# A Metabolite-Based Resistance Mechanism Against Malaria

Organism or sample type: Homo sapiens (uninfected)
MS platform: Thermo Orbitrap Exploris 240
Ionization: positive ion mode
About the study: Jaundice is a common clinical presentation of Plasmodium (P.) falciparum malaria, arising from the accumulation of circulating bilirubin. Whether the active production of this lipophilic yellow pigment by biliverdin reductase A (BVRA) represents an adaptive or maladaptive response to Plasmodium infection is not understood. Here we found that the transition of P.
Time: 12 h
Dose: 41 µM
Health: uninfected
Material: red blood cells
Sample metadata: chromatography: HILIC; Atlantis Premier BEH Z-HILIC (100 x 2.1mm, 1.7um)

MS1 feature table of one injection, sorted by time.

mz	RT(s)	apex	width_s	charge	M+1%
798.526	941	1.5e5	8	-	-
845.830	941	1.4e5	8	-	-
845.437	941	1.2e5	6	-	-
886.408	941	1.1e5	6	-	-
888.643	941	1.0e5	7	-	-
840.944	942	4.1e5	6	-	-
850.393	942	2.7e5	4	-	-
759.651	942	2.2e5	5	-	-
850.170	942	1.6e5	24	2	93
846.608	942	1.5e5	9	-	-
723.192	942	1.5e5	8	-	-
487.213	942	1.0e5	4	-	-
721.240	943	4.8e5	9	-	-
795.949	943	2.0e5	8	-	-
837.888	943	1.9e5	10	-	-
887.230	943	1.8e5	6	-	-
891.410	943	1.4e5	16	-	-
839.499	943	1.4e5	13	-	-
844.830	943	1.4e5	16	-	-
889.528	944	2.8e5	7	-	-
839.054	944	2.2e5	23	-	-
813.163	944	1.3e5	11	-	-
758.501	944	1.3e5	8	-	-
840.388	945	6.5e5	14	-	-
813.110	945	3.3e5	5	-	-
844.551	945	3.0e5	21	-	-
837.942	945	3.0e5	12	-	-
888.351	945	2.9e5	14	-	-
857.769	945	2.1e5	12	-	-
805.529	945	1.9e5	26	-	-
795.525	945	1.5e5	9	-	-
758.649	945	1.4e5	7	-	-
843.331	946	3.7e5	18	-	-
794.894	946	3.1e5	19	-	-
721.144	946	2.8e5	11	3	76
755.099	946	2.1e5	7	-	-
779.882	946	2.1e5	63	-	-
796.578	946	1.8e5	9	-	-
759.998	946	1.7e5	13	-	-
779.974	946	1.7e5	11	-	-
90.091	946	1.0e5	17	-	-
840.165	947	3.4e5	6	-	-
896.645	947	3.3e5	8	-	-
891.646	947	2.9e5	11	-	-
802.313	947	2.8e5	22	-	-
756.601	947	2.7e5	10	-	-
889.058	947	2.4e5	19	-	-
805.741	947	2.3e5	9	-	-
839.887	947	2.0e5	15	-	-
796.684	947	1.9e5	6	-	-
756.651	947	1.4e5	7	-	-
897.167	947	1.0e5	7	-	-
889.882	947	5.2e5	7	-	-
893.235	947	4.9e5	6	1	59
838.999	947	3.8e5	5	-	-
890.118	947	3.7e5	5	-	-
846.830	947	3.6e5	6	-	-
799.893	947	3.4e5	7	-	-
798.211	947	3.4e5	11	-	-
838.219	947	2.4e5	18	-	-
892.821	947	2.2e5	18	-	-
802.365	947	2.2e5	9	-	-
813.373	947	2.2e5	9	-	-
837.109	947	1.8e5	7	-	-
805.476	947	1.4e5	8	-	-
838.443	947	1.4e5	8	-	-
666.070	948	5.4e5	12	-	-
889.704	948	4.8e5	13	-	-
779.518	948	4.5e5	19	-	-
799.686	948	4.4e5	4	-	-
893.177	948	4.4e5	8	1	49
840.721	948	4.4e5	5	-	-
841.890	948	4.3e5	4	2	93
896.701	948	3.7e5	6	-	-
888.234	948	3.6e5	12	-	-
887.468	948	3.6e5	5	1	46
888.173	948	3.2e5	13	1	68
844.162	948	3.2e5	15	-	-
759.149	948	3.1e5	5	-	-
887.526	948	2.9e5	16	-	-
723.240	948	2.6e5	26	-	-
503.318	948	2.4e5	8	-	-
840.777	948	2.4e5	29	-	-
794.999	948	2.4e5	27	-	-
798.945	948	2.3e5	9	-	-
893.701	948	2.2e5	15	-	-
839.720	948	1.8e5	19	-	-
798.788	948	1.5e5	12	-	-
849.278	948	1.3e5	5	-	-
98.955	948	1.2e5	10	-	-
857.368	949	5.9e5	16	-	-
841.779	949	5.8e5	38	3	98
797.895	949	5.2e5	7	-	-
842.833	949	5.0e5	8	-	-
857.669	949	4.8e5	7	-	-
721.383	949	4.7e5	13	-	-
797.580	949	4.2e5	16	-	-
892.058	949	4.0e5	10	-	-
779.700	949	3.6e5	25	-	-
893.995	949	3.6e5	13	-	-
800.313	949	3.2e5	5	-	-
887.350	949	3.2e5	8	-	-
892.176	949	3.1e5	23	-	-
894.467	949	2.9e5	10	-	-
798.738	949	2.8e5	11	-	-
714.726	949	2.8e5	8	-	-
756.550	949	2.7e5	18	-	-
93.476	949	2.3e5	115	-	-
850.113	949	2.3e5	7	-	-
307.083	949	2.3e5	8	-	-
93.470	949	2.2e5	112	-	-
756.500	949	2.2e5	14	-	-
793.892	949	2.1e5	19	-	-
846.053	949	2.1e5	13	-	-
98.968	949	2.0e5	16	-	-
887.114	949	1.9e5	16	-	-
98.961	949	1.9e5	22	-	-
93.464	949	1.9e5	60	-	-
688.456	949	1.9e5	20	-	-
93.495	949	1.8e5	107	-	-
68.241	949	1.7e5	7	-	-
793.261	949	1.7e5	21	-	-
651.115	949	1.4e5	12	-	-
845.662	949	1.4e5	8	-	-
98.988	949	1.4e5	10	-	-
848.049	949	1.2e5	10	-	-
88.550	949	1.0e5	18	-	-
721.335	950	6.4e5	8	-	-
838.164	950	5.5e5	9	-	-
858.227	950	5.4e5	5	-	-
840.610	950	5.4e5	9	-	-
799.159	950	5.3e5	16	-	-
721.096	950	5.1e5	12	3	83
838.887	950	4.3e5	13	-	-
799.052	950	4.0e5	7	-	-
893.936	950	3.9e5	11	-	-
842.777	950	3.8e5	6	-	-
888.056	950	3.4e5	16	-	-
894.054	950	3.4e5	6	-	-
844.774	950	3.0e5	13	-	-
888.409	950	2.9e5	17	-	-
887.291	950	2.9e5	12	-	-
757.652	950	2.7e5	10	2	88
850.558	950	2.5e5	14	-	-
896.291	950	2.5e5	11	-	-
639.614	950	2.4e5	7	-	-
858.115	950	2.3e5	21	-	-
794.473	950	2.0e5	9	-	-
886.292	950	1.7e5	16	-	-
837.831	950	1.6e5	19	-	-
858.058	950	1.5e5	11	3	127
669.078	950	1.5e5	15	-	-
837.276	950	1.5e5	16	-	-
93.501	950	1.4e5	71	-	-
793.839	950	1.4e5	27	-	-
797.475	951	6.1e5	12	-	-
799.422	951	5.4e5	38	-	-
842.222	951	5.3e5	7	-	-
891.236	951	4.7e5	15	-	-
793.999	951	4.3e5	7	-	-
857.569	951	3.9e5	20	-	-
839.110	951	3.4e5	13	-	-
797.737	951	3.1e5	20	-	-
838.332	951	3.0e5	12	-	-
888.116	951	3.0e5	19	-	-
340.080	951	2.9e5	11	-	-
839.277	951	2.8e5	6	-	-
888.819	951	2.7e5	6	-	-
894.290	951	2.7e5	6	-	-
837.886	951	2.3e5	19	-	-
93.488	951	2.2e5	121	-	-
756.401	951	2.2e5	8	-	-
800.208	951	2.1e5	10	-	-
798.631	951	1.8e5	15	-	-
795.208	951	1.4e5	8	-	-
93.507	951	1.3e5	13	-	-
848.997	951	1.3e5	6	-	-
93.457	951	1.1e5	23	-	-
799.475	952	6.7e5	7	-	-
889.941	952	5.3e5	7	-	-
850.393	952	4.7e5	5	-	-
838.720	952	4.4e5	14	-	-
839.664	952	4.0e5	9	-	-
798.053	952	3.7e5	14	-	-
888.997	952	3.4e5	10	-	-
896.526	952	2.9e5	13	-	-
891.587	952	2.9e5	17	-	-
894.114	952	2.8e5	50	-	-
896.761	952	2.8e5	18	-	-
887.233	952	2.7e5	7	-	-
721.049	952	2.7e5	14	-	-
842.998	952	2.7e5	4	-	-
723.383	952	2.7e5	14	-	-
842.888	952	2.6e5	19	-	-
779.335	952	2.4e5	19	-	-
794.579	952	2.3e5	9	-	-
837.162	952	2.1e5	9	-	-
188.128	952	2.0e5	49	-	-
844.942	952	1.8e5	11	-	-
803.842	952	1.8e5	10	-	-
